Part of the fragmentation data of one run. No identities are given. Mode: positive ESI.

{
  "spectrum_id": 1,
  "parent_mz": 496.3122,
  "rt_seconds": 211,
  "peakList": {"187.1082": 100,"183.1476": 57,"211.1429": 51,"310.2093": 26,"188.1094": 14,"169.1332": 13,"184.1502": 12,"70.0667": 11,"197.1267": 11,"129.0997": 10,"212.1502": 9,"496.3158": 9,"126.0534": 7,"169.1018": 5,"110.0728": 5,"267.1683": 5,"408.2661": 5}
}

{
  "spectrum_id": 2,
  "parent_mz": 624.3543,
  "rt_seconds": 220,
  "peakList": {"622.0286": 100,"540.0064": 10,"477.9890": 4,"558.0158": 4,"475.9931": 2,"455.9869": 2,"393.9706": 2,"541.0087": 2,"415.9712": 2,"157.0969": 1,"185.0918": 1,"413.9764": 1}
}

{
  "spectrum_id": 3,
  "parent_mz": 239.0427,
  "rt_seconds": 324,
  "peakList": {"178.1214": 100,"136.1115": 26,"148.0750": 18,"179.1252": 14,"150.1253": 6,"109.0651": 6,"137.0943": 6,"149.0807": 4,"137.1146": 4,"119.0852": 3,"108.0798": 3,"121.0877": 3,"94.0639": 2,"109.1003": 2,"162.0899": 2,"135.1056": 2,"91.0551": 1,"120.0814": 1,"136.0700": 1,"110.0668": 1,"117.0676": 1,"106.0650": 1}
}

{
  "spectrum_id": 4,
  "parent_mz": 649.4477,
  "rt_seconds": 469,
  "peakList": {"649.4479": 100,"184.0719": 39,"270.3139": 7,"185.0728": 3,"133.0653": 2}
}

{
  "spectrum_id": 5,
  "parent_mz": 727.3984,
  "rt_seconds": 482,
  "peakList": {"184.0724": 100,"467.3725": 42,"468.3749": 15,"185.0737": 6,"337.2730": 4,"341.3064": 4,"724.4781": 3,"133.0891": 3,"127.0758": 3,"86.0962": 2,"725.4747": 2,"613.3449": 2,"469.3753": 2,"267.2632": 2,"467.2906": 2,"201.1085": 2,"279.2667": 2,"725.3721": 2,"672.4266": 2}
}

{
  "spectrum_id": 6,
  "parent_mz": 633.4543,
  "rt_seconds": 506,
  "peakList": {"633.4524": 100,"184.0720": 16,"493.3897": 2,"133.0869": 1,"124.9969": 1}
}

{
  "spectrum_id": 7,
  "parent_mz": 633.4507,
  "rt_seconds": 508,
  "peakList": {"633.4531": 100,"184.0722": 56,"493.3869": 4,"185.0772": 2,"341.3051": 2,"244.1521": 1}
}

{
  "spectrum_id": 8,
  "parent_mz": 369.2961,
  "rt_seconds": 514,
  "peakList": {"369.2945": 100,"184.0725": 30,"264.2653": 16,"265.2697": 12,"124.9972": 7}
}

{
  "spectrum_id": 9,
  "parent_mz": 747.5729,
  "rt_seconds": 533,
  "peakList": {"184.0726": 100,"185.0759": 18,"603.5329": 11,"744.5763": 7,"186.0771": 7,"604.5363": 6,"361.2726": 2,"745.5795": 2,"125.0000": 2,"605.5376": 2,"747.5735": 2,"385.2740": 1}
}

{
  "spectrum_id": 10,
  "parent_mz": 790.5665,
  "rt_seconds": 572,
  "peakList": {"184.0726": 100,"603.5339": 31,"790.5698": 19,"731.4952": 16,"604.5365": 16,"146.9810": 12,"732.5002": 7,"185.0764": 6,"605.5397": 4,"607.5054": 3,"585.5195": 2,"86.0966": 2,"733.5041": 2,"350.2686": 2,"341.3054": 2,"263.2361": 2,"124.9990": 2,"608.5060": 1,"788.5540": 1,"611.4718": 1,"735.4645": 1,"337.2699": 1}
}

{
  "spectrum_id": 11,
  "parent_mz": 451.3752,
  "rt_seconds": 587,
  "peakList": {"451.3734": 100,"242.2883": 4}
}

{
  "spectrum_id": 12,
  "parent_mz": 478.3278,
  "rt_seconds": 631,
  "peakList": {"478.3250": 100,"282.2824": 95,"339.2893": 95,"184.0708": 59}
}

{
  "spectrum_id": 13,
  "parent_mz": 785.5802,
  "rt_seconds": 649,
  "peakList": {"184.0727": 100,"146.9812": 24,"782.5623": 21,"599.4988": 11,"783.5642": 11,"723.4881": 11,"729.4801": 7,"577.5154": 6,"185.0760": 5,"600.4998": 5,"724.4964": 4,"785.5884": 3,"578.5229": 3,"730.4841": 2,"164.9927": 2,"781.5475": 2,"86.0969": 2,"603.5318": 2,"605.4788": 1,"598.4866": 1,"601.5074": 1,"725.4972": 1}
}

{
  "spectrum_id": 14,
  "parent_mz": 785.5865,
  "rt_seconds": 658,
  "peakList": {"184.0728": 100,"146.9815": 22,"782.5648": 21,"723.4937": 13,"783.5696": 12,"599.4976": 11,"729.4818": 10,"577.5168": 8,"185.0764": 8,"724.4944": 6,"600.5024": 5,"785.5845": 4,"730.4820": 3,"605.4861": 3,"578.5214": 3,"86.0963": 2,"725.4957": 2,"598.4853": 2,"279.2669": 1,"576.5103": 1,"781.5516": 1,"164.9909": 1}
}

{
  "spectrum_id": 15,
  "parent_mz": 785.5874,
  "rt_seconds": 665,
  "peakList": {"184.0729": 100,"146.9810": 29,"782.5650": 24,"729.4807": 15,"723.4880": 14,"783.5667": 12,"599.5014": 12,"577.5202": 8,"724.4930": 7,"185.0747": 6,"600.5022": 6,"730.4832": 4,"578.5178": 4,"785.5815": 4,"605.4899": 3,"86.0969": 2,"601.5064": 2,"725.4932": 2,"164.9905": 2,"731.4958": 2,"598.4870": 2,"125.0006": 2}
}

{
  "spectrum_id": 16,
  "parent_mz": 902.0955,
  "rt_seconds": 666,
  "peakList": {"902.0953": 100,"625.5184": 9,"533.3259": 9,"601.5240": 8,"296.0505": 7,"626.5184": 7,"591.3679": 5,"649.4109": 5,"707.4542": 5,"899.6204": 5,"305.9852": 5,"729.4880": 4,"87.0452": 4,"184.0726": 4,"341.3055": 4,"417.2432": 4,"146.9775": 4,"200.1174": 4,"900.5435": 4,"278.0388": 4,"898.7455": 4,"899.1101": 4}
}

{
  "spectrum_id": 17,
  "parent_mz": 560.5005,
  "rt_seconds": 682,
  "peakList": {"560.5009": 100,"559.5153": 10}
}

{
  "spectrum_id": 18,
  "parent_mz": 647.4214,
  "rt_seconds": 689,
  "peakList": {"264.2678": 100,"647.4191": 36,"282.2797": 24,"265.2701": 15,"252.2670": 12,"632.6268": 7,"368.3866": 5,"283.2820": 4,"614.6247": 3,"632.0884": 3,"587.4769": 3,"586.5281": 2}
}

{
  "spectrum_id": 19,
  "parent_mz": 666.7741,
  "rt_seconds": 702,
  "peakList": {"666.7675": 100,"651.4359": 13,"417.2450": 9,"475.2877": 7,"394.2430": 7,"510.5696": 7,"649.4016": 6,"351.2274": 5,"652.4279": 5}
}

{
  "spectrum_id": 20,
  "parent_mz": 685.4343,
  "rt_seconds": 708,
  "peakList": {"685.4344": 100}
}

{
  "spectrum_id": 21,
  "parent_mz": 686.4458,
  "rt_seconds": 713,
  "peakList": {"686.4464": 100,"533.3322": 6,"649.4141": 6,"452.2823": 6,"481.3054": 5,"417.2402": 5,"683.4335": 5,"671.4474": 4,"671.1151": 4,"184.0682": 3,"568.3712": 3,"588.3799": 3,"394.2376": 3}
}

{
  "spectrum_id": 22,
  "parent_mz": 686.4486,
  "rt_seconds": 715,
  "peakList": {"686.4478": 100,"616.4971": 6,"670.7777": 5,"481.3001": 4,"423.2609": 4,"452.7836": 4,"510.3290": 4,"615.4858": 4,"671.4504": 3,"438.2929": 3,"533.3239": 3,"649.4088": 3,"475.2746": 3,"452.2770": 3,"683.4355": 3}
}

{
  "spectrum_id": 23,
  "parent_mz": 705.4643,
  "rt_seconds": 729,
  "peakList": {"705.4648": 100,"641.5139": 14,"533.3337": 8,"690.1403": 8,"423.2610": 6,"475.2845": 5,"649.4160": 5,"559.3668": 4}
}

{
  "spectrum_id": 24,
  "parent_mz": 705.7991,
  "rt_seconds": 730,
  "peakList": {"705.7948": 100,"641.5066": 10,"423.2600": 7,"591.3661": 7,"417.2526": 7,"510.3247": 5,"385.2353": 5,"452.2974": 5,"649.4088": 5,"690.7974": 4}
}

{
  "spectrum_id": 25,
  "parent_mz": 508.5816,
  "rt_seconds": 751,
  "peakList": {"508.5819": 100,"506.5627": 7}
}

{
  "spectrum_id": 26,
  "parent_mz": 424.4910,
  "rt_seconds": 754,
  "peakList": {"424.4878": 100,"423.1863": 4}
}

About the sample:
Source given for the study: food metagenome
Mass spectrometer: maXis
Material: Ground_beef_raw
Setting: solid material, frozen
Extract: ethanol-water (19:1)
Method: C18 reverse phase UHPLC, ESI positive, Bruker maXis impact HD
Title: GFOP - Food - Beverage - Data set 1
Tags: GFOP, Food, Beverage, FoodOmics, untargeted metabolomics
